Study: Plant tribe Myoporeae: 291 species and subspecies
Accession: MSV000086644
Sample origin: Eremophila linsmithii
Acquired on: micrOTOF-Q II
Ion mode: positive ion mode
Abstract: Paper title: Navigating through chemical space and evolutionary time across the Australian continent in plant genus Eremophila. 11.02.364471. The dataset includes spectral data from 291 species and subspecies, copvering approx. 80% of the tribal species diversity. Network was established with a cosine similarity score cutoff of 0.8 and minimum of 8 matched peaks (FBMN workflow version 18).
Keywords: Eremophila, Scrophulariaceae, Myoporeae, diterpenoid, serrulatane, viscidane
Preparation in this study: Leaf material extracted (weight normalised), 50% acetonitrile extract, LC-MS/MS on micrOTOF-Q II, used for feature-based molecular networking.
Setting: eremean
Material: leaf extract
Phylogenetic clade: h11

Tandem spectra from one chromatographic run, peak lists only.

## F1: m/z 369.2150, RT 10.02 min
msms <- data.frame(peak_mz = c(123.1165, 107.0858, 169.1209, 151.1111, 119.0824, 159.1184, 109.1015, 133.1011, 241.1449, 127.1056, 177.1264, 95.0853, 179.1386, 315.1804, 121.1070, 195.1289, 287.2025, 135.1236, 163.1088, 81.0710, 108.0859, 93.0714, 157.0957, 185.1354, 223.1282, 124.1163, 137.1322, 135.0865, 155.0986, 279.1643, 259.1658, 181.1424, 333.1968, 183.1131, 189.1220, 131.0812),
  intensity = c(100, 54, 47, 35, 21, 18, 17, 16, 16, 16, 15, 13, 12, 12, 12, 11, 11, 10, 10, 10, 9, 9, 9, 9, 9, 9, 9, 8, 8, 8, 8, 8, 8, 7, 7, 7))

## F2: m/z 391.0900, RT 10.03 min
msms <- data.frame(peak_mz = c(376.0772, 377.0849, 361.0562, 358.0643, 359.0612, 343.0437, 375.0647, 375.1116, 327.0517, 335.0952, 259.0333, 346.0441),
  intensity = c(100, 45, 41, 39, 30, 29, 27, 26, 17, 16, 15, 14))

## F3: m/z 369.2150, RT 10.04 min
msms <- data.frame(peak_mz = c(123.1158, 107.0870, 169.1224, 151.1116, 124.1201, 109.0982, 315.1922, 175.1117, 119.0826, 133.0998, 170.1320, 113.0571, 111.0767, 93.0702, 241.1457, 121.0980, 248.1679, 297.1874, 81.0740, 123.0775, 257.1544, 152.1165, 108.0912, 189.0912, 135.1155, 147.1185, 95.0839, 125.0961, 269.2005, 316.2089, 213.1200, 287.2026, 165.1429, 105.0675, 197.1308, 272.2001),
  intensity = c(100, 54, 36, 29, 14, 12, 11, 9, 9, 9, 8, 8, 7, 7, 7, 7, 7, 6, 6, 6, 6, 6, 6, 5, 5, 5, 5, 5, 5, 4, 4, 4, 4, 4, 4, 4))

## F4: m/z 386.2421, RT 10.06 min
msms <- data.frame(peak_mz = c(123.1172, 169.1229, 107.0863, 151.1113, 124.1214, 152.1144, 81.0704, 93.0693, 279.1837, 315.1982, 269.1857, 287.1979, 119.0842, 133.1091, 247.1703, 298.1825, 257.1875, 109.0990, 170.1266, 297.1824, 333.2066, 108.0890, 191.1039, 298.2466, 83.0461, 93.1044, 280.1829, 134.1309, 145.1039, 139.1161, 95.0839, 119.1233, 231.1516, 121.0991, 166.0902),
  intensity = c(100, 77, 59, 53, 13, 13, 12, 12, 10, 10, 10, 9, 8, 8, 7, 7, 7, 7, 7, 6, 6, 6, 6, 5, 5, 5, 5, 5, 5, 4, 4, 4, 4, 4, 4))

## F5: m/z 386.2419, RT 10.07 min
msms <- data.frame(peak_mz = c(123.1165, 107.0854, 169.1249, 151.1151, 124.1173, 315.1884, 279.1771, 170.1256, 108.0870, 109.1033, 287.2088, 127.1065, 297.1907, 298.1905, 93.0691, 165.0903, 133.1065, 333.2130, 269.1906, 173.1284, 145.0983, 95.0899, 255.1416, 148.1281, 105.1093, 135.0781, 247.1712, 119.0856, 358.0616, 217.1143, 306.1911, 147.1147, 153.0972, 152.1210),
  intensity = c(100, 51, 45, 21, 11, 11, 8, 8, 8, 7, 7, 7, 7, 7, 6, 5, 5, 5, 5, 5, 4, 4, 4, 4, 4, 3, 3, 3, 3, 3, 3, 3, 3, 3))

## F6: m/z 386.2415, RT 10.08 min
msms <- data.frame(peak_mz = c(123.1158, 169.1213, 151.1133, 107.0852, 297.1830, 124.1224, 175.0705, 315.1989, 95.0490, 133.0988, 93.0664, 81.0716, 297.1133, 257.1567, 170.1222, 288.1967, 145.0999, 135.0788, 109.1003, 147.0795, 213.1318, 91.0526, 315.2527, 343.0491, 227.1725, 247.2209, 223.1192, 165.0876, 271.1899, 270.1981, 299.1862, 358.1343, 361.0444),
  intensity = c(100, 49, 37, 34, 11, 10, 8, 8, 8, 7, 7, 7, 6, 6, 6, 6, 6, 6, 5, 5, 5, 5, 5, 5, 5, 4, 4, 4, 4, 4, 4, 4, 4))

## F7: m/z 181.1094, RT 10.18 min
msms <- data.frame(peak_mz = c(93.0702, 107.0875, 135.1176, 121.1011, 79.0541, 95.0862, 163.1127, 121.0646, 81.0683, 91.0562, 119.0856, 77.0387, 105.0702, 67.0544, 69.0705, 139.0766, 145.1006, 111.0442, 69.0313, 136.1200, 108.0905, 97.0650, 95.0481, 59.0508, 111.0798, 94.0718, 122.0687, 107.0415, 109.1010, 117.0717, 130.0788, 135.0797, 153.1267, 164.1123, 65.0387, 125.0582),
  intensity = c(100, 91, 52, 47, 43, 38, 29, 24, 23, 22, 21, 21, 21, 14, 14, 14, 13, 13, 12, 11, 11, 11, 9, 7, 7, 7, 6, 6, 6, 6, 5, 5, 5, 5, 5, 5))

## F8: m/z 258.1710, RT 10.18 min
msms <- data.frame(peak_mz = c(80.0475, 105.0697, 122.0653, 108.0486, 190.1222, 229.1538, 118.0656, 93.0722, 106.0644, 95.1039, 95.0850, 92.0466, 184.1032, 122.1111, 81.0521, 121.1008, 185.1362, 106.0274, 79.0544),
  intensity = c(100, 71, 65, 63, 55, 54, 51, 48, 43, 41, 32, 29, 29, 26, 25, 24, 24, 23, 23))

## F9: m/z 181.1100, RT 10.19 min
msms <- data.frame(peak_mz = c(107.0863, 93.0697, 135.1166, 121.1035, 79.0544, 91.0545, 95.0854, 81.0699, 163.1110, 145.1002, 119.0861, 69.0703, 139.0742, 121.0634, 67.0547, 105.0728, 77.0385, 94.0729, 111.0442, 153.1288, 108.0878, 120.0917, 109.0982, 136.1176, 122.1024, 164.1066, 125.0622, 130.0773, 83.0802, 123.0833, 117.0634, 69.0396, 122.0698, 97.0662, 107.0476, 111.0803),
  intensity = c(100, 93, 68, 57, 33, 31, 29, 28, 26, 25, 21, 20, 20, 20, 15, 14, 14, 14, 14, 11, 10, 9, 9, 8, 8, 7, 6, 6, 6, 5, 5, 5, 5, 4, 4, 4))

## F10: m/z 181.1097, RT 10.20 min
msms <- data.frame(peak_mz = c(107.0858, 93.0697, 135.1183, 79.0545, 121.1004, 163.1113, 95.0855, 91.0555, 105.0696, 145.1005, 81.0703, 121.0633, 139.0736, 69.0691, 77.0358, 67.0559, 119.0888, 130.0754, 125.0622, 135.0787, 111.0449, 136.1187, 97.0660, 111.0824, 83.0893, 123.0788, 148.0850, 108.0882, 120.0983, 65.0410, 107.0490, 106.0723, 133.0759, 109.1003, 59.0489, 92.0566),
  intensity = c(100, 69, 54, 40, 35, 33, 32, 30, 28, 26, 25, 16, 13, 13, 12, 11, 10, 9, 8, 8, 8, 7, 7, 6, 5, 5, 5, 5, 5, 4, 4, 4, 4, 4, 4, 4))

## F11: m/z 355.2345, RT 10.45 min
msms <- data.frame(peak_mz = c(107.0857, 95.0853, 175.1463, 135.1170, 109.1005, 121.1019, 255.2115, 301.2150, 133.1030, 123.1165, 81.0704, 93.0697, 147.1160, 111.0810, 161.1324, 173.1310, 159.1173, 149.1347, 119.0840, 139.0769, 163.1468, 273.2218, 193.1184, 165.0923, 149.0933, 105.0685, 131.0852, 283.2050, 177.1337, 199.1490, 213.1615, 145.0985, 163.0714, 151.1141, 69.0694, 91.0543),
  intensity = c(100, 89, 89, 77, 70, 70, 65, 64, 63, 62, 52, 50, 49, 47, 46, 43, 40, 39, 37, 36, 36, 36, 34, 34, 34, 33, 28, 27, 26, 25, 24, 24, 23, 21, 21, 20))

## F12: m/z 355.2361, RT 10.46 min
msms <- data.frame(peak_mz = c(107.0851, 301.2152, 95.0866, 135.1149, 175.1483, 109.1009, 121.1011, 81.0703, 147.1163, 161.1324, 133.1016, 255.2088, 93.0699, 119.0845, 123.1164, 149.1318, 111.0798, 105.0691, 199.1462, 273.2204, 193.1212, 213.1608, 159.1157, 137.1334, 283.2039, 69.0698, 145.0992, 256.2148, 165.0921, 139.0744, 173.1330, 131.0872, 163.1516, 123.0794, 245.1520, 185.1315),
  intensity = c(100, 87, 87, 85, 77, 77, 71, 70, 68, 63, 62, 61, 60, 57, 54, 50, 48, 37, 36, 33, 31, 31, 31, 29, 28, 27, 27, 27, 25, 25, 24, 24, 23, 22, 22, 21))

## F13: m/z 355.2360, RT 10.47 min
msms <- data.frame(peak_mz = c(107.0854, 95.0850, 301.2144, 255.2100, 109.1017, 135.1164, 121.1008, 81.0695, 93.0701, 175.1481, 161.1320, 133.1004, 149.1323, 119.0850, 147.1158, 123.1165, 111.0798, 105.0696, 199.1488, 139.0760, 163.1484, 145.1023, 173.1322, 131.0853, 273.2230, 159.1170, 149.0961, 245.1526, 137.1335, 185.1342, 137.0953, 83.0843, 213.1650, 283.2071, 193.1192, 191.1066),
  intensity = c(100, 81, 70, 64, 59, 58, 57, 54, 54, 54, 50, 50, 47, 47, 43, 41, 35, 33, 33, 29, 26, 25, 25, 24, 23, 23, 23, 19, 18, 18, 18, 18, 18, 17, 16, 15))

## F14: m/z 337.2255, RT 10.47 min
msms <- data.frame(peak_mz = c(107.0852, 95.0853, 93.0687, 135.1161, 81.0687, 175.1443, 109.1009, 119.0857, 121.1004, 147.1156, 123.1161, 149.1334, 255.2117, 105.0698, 111.0808, 161.1317, 133.1018, 159.1194, 139.0764, 301.2180, 173.1338, 131.0847, 157.0995, 137.1009, 109.0635, 177.1228, 137.1337, 145.0999, 69.0680, 185.1320, 283.2066, 97.0624, 91.0530, 193.1161, 151.1100, 199.1497),
  intensity = c(100, 85, 62, 61, 60, 54, 49, 49, 47, 47, 44, 39, 37, 35, 35, 33, 33, 31, 27, 27, 26, 24, 23, 22, 22, 22, 21, 21, 18, 18, 18, 18, 17, 17, 15, 15))

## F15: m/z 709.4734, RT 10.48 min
msms <- data.frame(peak_mz = c(319.2253, 337.2351, 355.2473, 301.2168, 320.2274, 338.2418, 356.2476, 273.2173, 302.2192, 255.2129, 175.1457),
  intensity = c(100, 46, 29, 27, 20, 11, 10, 6, 6, 4, 2))

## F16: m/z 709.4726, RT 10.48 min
msms <- data.frame(peak_mz = c(319.2258, 337.2383, 355.2483, 301.2165, 320.2309, 338.2421, 302.2172, 356.2518, 273.2182, 255.2129),
  intensity = c(100, 49, 38, 34, 22, 12, 9, 8, 4, 2))

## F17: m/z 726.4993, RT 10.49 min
msms <- data.frame(peak_mz = c(355.2471, 337.2373, 319.2267, 356.2507, 338.2389, 320.2303, 301.2146, 357.2516, 551.3442, 372.2824, 355.3752, 383.1721, 273.2269, 339.2490),
  intensity = c(100, 54, 51, 24, 15, 13, 9, 5, 4, 3, 3, 3, 2, 2))

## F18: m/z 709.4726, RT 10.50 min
msms <- data.frame(peak_mz = c(319.2262, 337.2370, 355.2471, 301.2158, 320.2303, 338.2404, 356.2570, 302.2212, 273.2219, 255.2092, 283.2063),
  intensity = c(100, 46, 33, 25, 20, 12, 8, 6, 6, 3, 2))

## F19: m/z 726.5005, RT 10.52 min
msms <- data.frame(peak_mz = c(355.2496, 319.2261, 337.2379, 356.2470, 320.2244, 338.2402, 301.2175, 551.3450, 273.2229, 372.2764, 357.2507, 375.2205, 257.2342, 551.8378, 373.2730, 141.0902, 513.2978, 552.3320, 81.0821, 525.0651, 542.3434, 371.1647, 550.3483),
  intensity = c(100, 51, 49, 29, 19, 15, 12, 6, 4, 4, 4, 4, 4, 3, 3, 3, 3, 3, 2, 2, 2, 2, 2))

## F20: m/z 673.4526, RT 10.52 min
msms <- data.frame(peak_mz = c(319.2260, 301.2143, 337.2368, 320.2290, 355.2465, 273.2253, 283.2060, 302.2195, 338.2436, 107.0859, 356.2474, 273.2862, 135.1124, 255.2153, 213.1771, 257.2321, 175.1473, 319.3370, 283.2479, 137.1440, 161.1324),
  intensity = c(100, 46, 29, 22, 19, 12, 12, 9, 7, 6, 5, 5, 5, 4, 4, 4, 3, 3, 3, 3, 3))

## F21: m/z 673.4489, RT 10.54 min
msms <- data.frame(peak_mz = c(319.2278, 301.2171, 320.2331, 337.2346, 355.2484, 302.2223, 338.2394, 283.2255, 273.2178, 255.2095, 263.1659, 179.1111, 303.2195, 356.2541, 191.1069, 411.4270, 173.1307, 261.1600, 230.1812, 653.5319),
  intensity = c(100, 38, 34, 34, 20, 17, 12, 9, 9, 8, 7, 5, 5, 5, 5, 5, 4, 4, 4, 4))

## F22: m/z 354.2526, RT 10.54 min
msms <- data.frame(peak_mz = c(107.0863, 95.0854, 135.1165, 255.2097, 81.0698, 119.0871, 301.2152, 109.1013, 121.1012, 147.1188, 175.1477, 133.1012, 161.1322, 123.1178, 93.0698, 105.0691, 149.1315, 283.2072, 173.1341, 111.0801, 165.0912, 159.1157, 199.1473, 137.0960, 145.1035, 139.0767, 273.2244, 213.1656, 177.1307, 163.1477, 135.0793, 83.0847, 245.1573, 137.1321, 185.1295, 187.1463),
  intensity = c(100, 83, 66, 65, 60, 59, 55, 54, 54, 52, 48, 47, 46, 42, 39, 38, 34, 30, 29, 28, 27, 26, 25, 25, 22, 22, 21, 19, 18, 18, 18, 17, 17, 17, 17, 16))

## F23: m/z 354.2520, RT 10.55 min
msms <- data.frame(peak_mz = c(95.0849, 175.1481, 107.0852, 109.0992, 135.1177, 255.2142, 123.1175, 301.2162, 81.0708, 121.1010, 161.1306, 149.1325, 119.0841, 133.1006, 159.1173, 149.0951, 111.0784, 199.1514, 173.1320, 147.1152, 213.1668, 93.0694, 273.2199, 145.1012, 283.2051, 151.1183, 105.0706, 163.1449, 139.0741, 219.1330, 185.1347, 91.0513, 157.1023, 79.0527, 177.1263, 137.0971),
  intensity = c(100, 87, 79, 77, 73, 71, 67, 66, 65, 61, 54, 51, 50, 46, 44, 42, 42, 40, 39, 37, 35, 34, 31, 28, 28, 28, 26, 26, 25, 24, 23, 23, 22, 21, 20, 19))

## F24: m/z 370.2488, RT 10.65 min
msms <- data.frame(peak_mz = c(123.1164, 107.0867, 169.1195, 151.1123, 119.0827, 93.0666, 81.0692, 145.1110, 91.0546, 133.1040, 108.0882, 121.1008, 159.1156, 317.2132, 175.1497, 131.0889, 111.1035, 147.1232, 163.1172, 124.1234, 211.1442, 123.0807, 191.1337, 95.0852, 281.1814, 177.1219, 160.0831, 83.0842, 255.2050, 335.2294, 207.0018, 271.2135, 195.0986, 336.3116, 105.0726, 221.1192),
  intensity = c(100, 41, 36, 25, 15, 15, 13, 12, 12, 12, 11, 11, 10, 10, 9, 9, 9, 9, 9, 9, 8, 8, 7, 7, 7, 7, 7, 6, 6, 6, 6, 6, 6, 6, 5, 5))

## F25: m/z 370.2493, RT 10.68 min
msms <- data.frame(peak_mz = c(123.1177, 107.0851, 169.1220, 119.0840, 133.1034, 151.1145, 93.0702, 121.0990, 85.0618, 124.1215, 81.0689, 152.1169, 157.1057, 185.1313, 301.2145, 281.1800, 189.1264, 175.1502, 177.1246, 145.0978, 131.0832, 170.1164, 199.1456, 108.0869, 243.1270, 162.1480, 123.0816, 161.1355, 149.0973, 317.2111, 147.1172, 139.0364, 193.1275, 223.1220, 95.0824, 259.1527),
  intensity = c(100, 69, 38, 26, 25, 22, 19, 16, 15, 14, 12, 11, 11, 11, 11, 10, 9, 8, 8, 8, 8, 8, 8, 8, 8, 7, 7, 7, 7, 6, 6, 6, 6, 6, 5, 5))

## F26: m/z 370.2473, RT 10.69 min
msms <- data.frame(peak_mz = c(123.1167, 107.0864, 169.1240, 133.1015, 151.1151, 159.1105, 119.0854, 93.0778, 197.1322, 299.1967, 149.0900, 81.0702, 147.1129, 105.0729, 108.1049, 141.0980, 157.1120, 317.2293, 131.1070, 153.0867, 213.1707, 95.0865, 85.0660, 175.1109, 185.1426, 109.1006, 175.1444, 91.0527, 281.2095, 159.1362, 121.1019, 176.0764, 67.0679, 171.1270, 143.0851, 279.1871),
  intensity = c(100, 65, 39, 18, 17, 11, 10, 10, 10, 10, 9, 9, 9, 9, 9, 8, 8, 7, 7, 7, 7, 7, 7, 6, 6, 6, 6, 6, 6, 6, 6, 6, 6, 6, 5, 5))

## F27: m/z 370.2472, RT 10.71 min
msms <- data.frame(peak_mz = c(123.1171, 107.0861, 151.1117, 169.1231, 133.0995, 93.0697, 85.0634, 95.0819, 157.1091, 161.1313, 165.1279, 177.0934, 281.1889, 109.1015, 119.0890, 205.1248, 195.1096, 121.1058, 147.1149, 146.1000, 134.1038, 127.1160, 159.1182, 124.1196, 167.1003, 137.0918, 79.0570, 211.1371, 217.1626, 299.2031, 223.1689, 130.1162, 152.1214, 91.0539, 306.2458, 149.0911),
  intensity = c(100, 85, 45, 43, 21, 14, 11, 11, 11, 11, 10, 10, 10, 9, 9, 9, 8, 8, 8, 8, 8, 8, 8, 7, 7, 7, 7, 7, 7, 7, 6, 6, 6, 6, 6, 6))

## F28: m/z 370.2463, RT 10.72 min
msms <- data.frame(peak_mz = c(123.1161, 107.0862, 169.1211, 151.1125, 121.0985, 93.0705, 299.2598, 85.0616, 149.0937, 145.1033, 105.0709, 119.0833, 109.1042, 170.1258, 133.1004, 124.1192, 175.1414, 166.1210, 299.1996, 94.0723, 193.1245, 127.1084, 106.0734, 96.0889, 152.1456, 81.0668, 135.1175, 300.2013, 120.0959, 108.0857, 169.0841, 317.2188, 79.0572, 213.1345, 271.2058, 289.2070),
  intensity = c(100, 93, 44, 42, 22, 14, 14, 13, 11, 10, 10, 10, 10, 10, 9, 9, 8, 8, 8, 8, 8, 7, 7, 7, 7, 7, 6, 6, 6, 6, 6, 6, 6, 6, 6, 6))

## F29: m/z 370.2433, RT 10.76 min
msms <- data.frame(peak_mz = c(123.1162, 107.0853, 169.1227, 151.1101, 121.1004, 93.0706, 81.0699, 124.1194, 95.0854, 109.1022, 317.2159, 119.0879, 177.1331, 147.1264, 133.1046, 299.2162, 170.1250, 167.1148, 109.0634, 135.1164, 177.0997, 223.1500, 175.1402, 159.1164, 213.1580, 85.0655, 271.2005, 99.0442, 161.1290, 67.0505, 111.0812, 145.0981, 171.1445, 159.0821, 187.1654, 83.0829),
  intensity = c(100, 68, 41, 31, 23, 21, 16, 11, 9, 8, 8, 8, 8, 8, 8, 7, 7, 7, 7, 6, 6, 6, 6, 6, 6, 6, 6, 5, 5, 5, 5, 5, 5, 5, 5, 5))

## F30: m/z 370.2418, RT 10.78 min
msms <- data.frame(peak_mz = c(123.1165, 107.0857, 169.1211, 151.1141, 145.0987, 121.1018, 93.0656, 124.1213, 95.0862, 133.1003, 119.0860, 299.2002, 159.1179, 109.0968, 191.1161, 149.1281, 131.0863, 67.0555, 153.0832, 215.1755, 177.1236, 243.2265, 162.1226, 81.0713, 177.0876, 175.1087, 175.1517, 317.2765, 91.0538, 147.1161, 108.0892, 86.0719, 265.1359, 197.1295, 199.1342, 201.1388),
  intensity = c(100, 65, 46, 31, 26, 22, 18, 17, 14, 13, 13, 13, 12, 12, 10, 9, 9, 8, 8, 8, 7, 7, 7, 7, 6, 6, 6, 6, 6, 6, 6, 5, 5, 5, 5, 5))

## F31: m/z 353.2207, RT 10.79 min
msms <- data.frame(peak_mz = c(123.1165, 107.0853, 151.1090, 121.1022, 93.0676, 169.1226, 161.1326, 119.0859, 133.1013, 95.0867, 81.0694, 147.1153, 139.1170, 105.0688, 85.0964, 124.1154, 159.1188, 109.0999, 131.0897, 215.1348, 199.1541, 125.0961, 175.1111, 185.0979, 201.1611, 219.1399, 253.2007, 149.1527, 111.0811, 117.0708, 157.0948, 185.1280, 191.1005, 299.2042, 79.0511, 197.1322),
  intensity = c(100, 54, 42, 31, 30, 29, 24, 22, 21, 20, 19, 17, 16, 15, 14, 13, 13, 12, 12, 11, 11, 11, 10, 10, 10, 10, 9, 8, 8, 8, 8, 8, 8, 8, 8, 8))

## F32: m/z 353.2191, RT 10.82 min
msms <- data.frame(peak_mz = c(123.1164, 107.0848, 133.1004, 93.0696, 121.1007, 151.1127, 95.0870, 81.0706, 109.1015, 159.1170, 105.0699, 147.1114, 301.2239, 125.1045, 173.1353, 157.1009, 161.0931, 85.0634, 111.0774, 97.0709, 119.0914, 161.1306, 169.1261, 253.1882, 165.1264, 187.1273, 135.0787, 153.0983, 135.1480, 134.1039, 135.1128, 151.0724, 199.1639, 202.1615, 95.0508, 124.1208),
  intensity = c(100, 73, 32, 30, 24, 23, 22, 21, 21, 20, 19, 15, 15, 14, 13, 13, 13, 13, 13, 13, 13, 11, 11, 11, 10, 10, 9, 9, 9, 9, 9, 9, 9, 9, 8, 8))

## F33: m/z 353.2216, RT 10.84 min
msms <- data.frame(peak_mz = c(123.1163, 107.0847, 119.0836, 151.1116, 81.0694, 121.1016, 133.1041, 95.0852, 169.1222, 93.0716, 109.1022, 147.1193, 159.1172, 197.1261, 157.1019, 85.0623, 161.1340, 135.1162, 91.0526, 152.1143, 211.1341, 215.1658, 79.0543, 317.2034, 193.1228, 174.1352, 131.0810, 213.1377, 189.1241, 143.0852, 173.1308, 145.1008, 209.1436, 111.0798, 271.2063, 255.2113),
  intensity = c(100, 85, 46, 32, 30, 29, 27, 25, 25, 23, 19, 18, 16, 16, 13, 13, 13, 12, 12, 12, 12, 12, 11, 11, 10, 10, 10, 10, 9, 9, 9, 8, 8, 8, 8, 8))

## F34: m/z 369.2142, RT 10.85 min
msms <- data.frame(peak_mz = c(123.1170, 107.0850, 151.1097, 169.1261, 121.1013, 95.0856, 133.1017, 145.0983, 93.0734, 119.0843, 175.1466, 159.1167, 109.1033, 173.1317, 317.2141, 135.1177, 219.1760, 161.1286, 315.1954, 85.0641, 201.1626, 113.0953, 81.0701, 147.1158, 139.1095, 170.1259, 257.1559, 195.1025, 287.2586, 299.2178, 111.0833, 175.1085, 237.1797, 108.0890, 193.1297, 105.0689),
  intensity = c(100, 65, 41, 34, 32, 22, 19, 13, 13, 13, 12, 11, 11, 10, 9, 9, 9, 9, 8, 8, 8, 8, 8, 8, 7, 7, 7, 6, 6, 6, 6, 6, 6, 6, 6, 6))

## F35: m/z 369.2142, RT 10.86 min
msms <- data.frame(peak_mz = c(123.1158, 107.0856, 169.1210, 121.1022, 151.1112, 95.0848, 161.1349, 93.0693, 139.1104, 315.1912, 109.1007, 85.0634, 147.1181, 159.1171, 219.1742, 297.1905, 81.0692, 201.1627, 113.0953, 105.0730, 133.1036, 135.1131, 119.0862, 207.1041, 124.1212, 221.1176, 273.1869, 173.1380, 195.1253, 165.0900, 270.1933, 237.1652, 175.1526, 269.1847, 281.1931, 257.1617),
  intensity = c(100, 70, 50, 42, 32, 23, 22, 21, 19, 19, 17, 17, 17, 16, 14, 13, 13, 13, 13, 11, 11, 10, 10, 9, 9, 9, 9, 8, 8, 8, 8, 7, 7, 7, 7, 7))

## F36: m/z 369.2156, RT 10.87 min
msms <- data.frame(peak_mz = c(123.1182, 121.1012, 107.0880, 95.0858, 169.1210, 151.1108, 201.1641, 93.0686, 135.1162, 175.1445, 119.0849, 133.1042, 269.1899, 145.0992, 109.1011, 219.1739, 315.1940, 113.0964, 257.1529, 297.1830, 85.0640, 159.1214, 161.1357, 207.0999, 187.1475, 139.1116, 179.1062, 81.0711, 333.2063, 149.0960, 317.2032, 217.1403, 105.0669, 163.1134, 131.0851, 111.0789),
  intensity = c(100, 85, 58, 45, 40, 36, 35, 32, 31, 29, 27, 26, 26, 25, 25, 25, 24, 24, 23, 22, 20, 20, 20, 20, 20, 18, 18, 17, 16, 16, 14, 14, 14, 14, 13, 13))

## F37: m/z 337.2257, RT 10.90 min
msms <- data.frame(peak_mz = c(107.0852, 121.0993, 93.0706, 119.0850, 109.1011, 81.0686, 95.0857, 137.0962, 133.1005, 159.1177, 135.1170, 145.0996, 157.0996, 161.1312, 199.1479, 105.0693, 173.1314, 255.2066, 79.0531, 123.1141, 147.1180, 67.0551, 149.1337, 135.0785, 117.0690, 111.0826, 99.0811, 175.1493, 177.1271, 91.0536, 109.0650, 165.0913, 69.0683, 151.1097, 283.2132, 123.0813),
  intensity = c(100, 93, 81, 81, 77, 77, 76, 71, 67, 61, 57, 50, 49, 45, 42, 41, 39, 38, 38, 35, 35, 30, 30, 28, 27, 26, 26, 25, 25, 24, 24, 24, 23, 22, 22, 22))

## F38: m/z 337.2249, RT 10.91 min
msms <- data.frame(peak_mz = c(107.0851, 81.0680, 119.0858, 93.0688, 121.1016, 95.0862, 133.1020, 159.1161, 135.1175, 105.0693, 137.0980, 147.1157, 173.1313, 109.1022, 149.1327, 131.0854, 283.2047, 177.1296, 109.0634, 165.0912, 69.0705, 171.1154, 83.0854, 145.1006, 175.1482, 99.0793, 157.0996, 123.1173, 185.1313, 199.1475, 175.1101, 67.0572, 123.0803, 79.0546, 111.0796, 255.2115),
  intensity = c(100, 74, 73, 70, 68, 58, 56, 49, 49, 46, 44, 43, 39, 35, 29, 27, 27, 26, 26, 25, 25, 25, 24, 24, 23, 22, 22, 22, 21, 20, 20, 19, 18, 18, 18, 18))

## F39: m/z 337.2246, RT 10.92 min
msms <- data.frame(peak_mz = c(107.0850, 81.0695, 119.0853, 95.0847, 137.0954, 121.0987, 159.1153, 93.0703, 109.1019, 147.1152, 105.0722, 145.1002, 133.0995, 199.1490, 135.1153, 165.0944, 161.1280, 111.0823, 123.1173, 69.0702, 171.1177, 83.0847, 173.1345, 99.0801, 131.0866, 149.1318, 185.1302, 175.1450, 177.1249, 67.0526, 157.1037, 143.0860, 255.2100, 135.0771, 283.2101, 109.0636),
  intensity = c(100, 77, 76, 71, 68, 65, 54, 48, 48, 42, 42, 39, 39, 39, 33, 27, 26, 26, 24, 24, 23, 22, 22, 22, 21, 21, 20, 19, 19, 19, 18, 18, 17, 16, 16, 16))

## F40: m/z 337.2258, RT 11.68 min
msms <- data.frame(peak_mz = c(151.1114, 159.1161, 119.0850, 177.1300, 125.0945, 121.0991, 105.0725, 107.0863, 145.1006, 95.0873, 133.1021, 109.1008, 149.1315, 123.1152, 81.0691, 143.0822, 131.0840, 163.1130, 157.1010, 301.2122, 93.0689, 283.2023, 161.1300, 227.1368, 123.0794, 173.1307, 79.0514, 147.1163, 255.2061, 117.0685, 137.1011, 91.0555, 108.0911, 149.1001, 69.0695, 135.1216),
  intensity = c(100, 72, 72, 61, 44, 42, 39, 37, 37, 35, 35, 33, 30, 30, 27, 25, 24, 24, 23, 23, 23, 20, 19, 19, 19, 17, 17, 17, 16, 16, 15, 14, 14, 12, 12, 12))
